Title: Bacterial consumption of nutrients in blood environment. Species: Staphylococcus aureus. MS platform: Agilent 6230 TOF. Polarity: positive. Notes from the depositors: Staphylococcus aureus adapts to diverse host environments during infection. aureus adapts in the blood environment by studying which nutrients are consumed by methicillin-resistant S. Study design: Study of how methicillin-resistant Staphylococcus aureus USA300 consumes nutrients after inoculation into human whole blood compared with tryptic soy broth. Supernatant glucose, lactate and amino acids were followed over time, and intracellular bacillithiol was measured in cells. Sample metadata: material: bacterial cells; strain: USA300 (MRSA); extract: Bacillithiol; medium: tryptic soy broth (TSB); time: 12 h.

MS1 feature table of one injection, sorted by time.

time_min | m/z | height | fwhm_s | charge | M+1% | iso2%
0.19 | 313.234 | 6.6e3 | 9 | - | - | -
0.22 | 451.311 | 6.4e3 | 6 | - | - | -
0.27 | 341.256 | 9.1e3 | 12 | - | - | -
0.29 | 466.364 | 7.2e3 | 8 | - | - | -
0.29 | 257.150 | 5.5e3 | 9 | - | - | -
0.31 | 319.242 | 5.8e3 | 15 | - | - | -
0.31 | 315.314 | 5.8e3 | 38 | - | - | -
0.37 | 319.248 | 6.1e3 | 19 | - | - | -
0.39 | 218.209 | 6.6e3 | 44 | - | - | -
0.41 | 437.240 | 6.8e3 | 36 | - | - | -
0.41 | 295.224 | 6.0e3 | 10 | - | - | -
0.42 | 520.346 | 9.8e3 | 18 | - | - | -
0.44 | 264.200 | 8.2e3 | 42 | - | - | -
0.44 | 363.303 | 7.0e3 | 17 | - | - | -
0.46 | 497.235 | 8.2e3 | 29 | - | - | -
0.46 | 436.228 | 6.5e3 | 16 | - | - | -
0.47 | 310.205 | 9.2e3 | 35 | - | - | -
0.47 | 425.203 | 5.9e3 | 20 | - | - | -
0.49 | 542.258 | 6.7e3 | 32 | - | - | -
0.49 | 400.247 | 6.0e3 | 13 | - | - | -
0.52 | 200.193 | 7.5e3 | 29 | - | - | -
0.54 | 297.290 | 1.0e4 | 23 | - | - | -
0.54 | 361.236 | 6.0e3 | 19 | - | - | -
0.56 | 497.221 | 7.4e3 | 12 | - | - | -
0.56 | 166.106 | 6.0e3 | 16 | - | - | -
0.57 | 413.222 | 7.9e3 | 9 | - | - | -
0.57 | 351.155 | 6.1e3 | 17 | - | - | -
0.57 | 432.290 | 5.9e3 | 13 | - | - | -
0.59 | 538.385 | 6.2e3 | 24 | - | - | -
0.59 | 351.171 | 5.8e3 | 15 | - | - | -
0.61 | 426.209 | 6.0e3 | 26 | - | - | -
0.62 | 240.117 | 6.5e3 | 22 | - | - | -
0.67 | 458.374 | 7.5e3 | 18 | - | - | -
0.67 | 167.101 | 7.1e3 | 32 | - | - | -
0.67 | 186.152 | 5.8e3 | 24 | - | - | -
0.69 | 538.380 | 5.6e3 | 13 | - | - | -
0.71 | 178.139 | 5.6e3 | 4 | - | - | -
0.71 | 425.202 | 5.5e3 | 8 | - | - | -
0.72 | 271.139 | 6.2e3 | 20 | - | - | -
0.74 | 363.308 | 7.5e3 | 28 | - | - | -
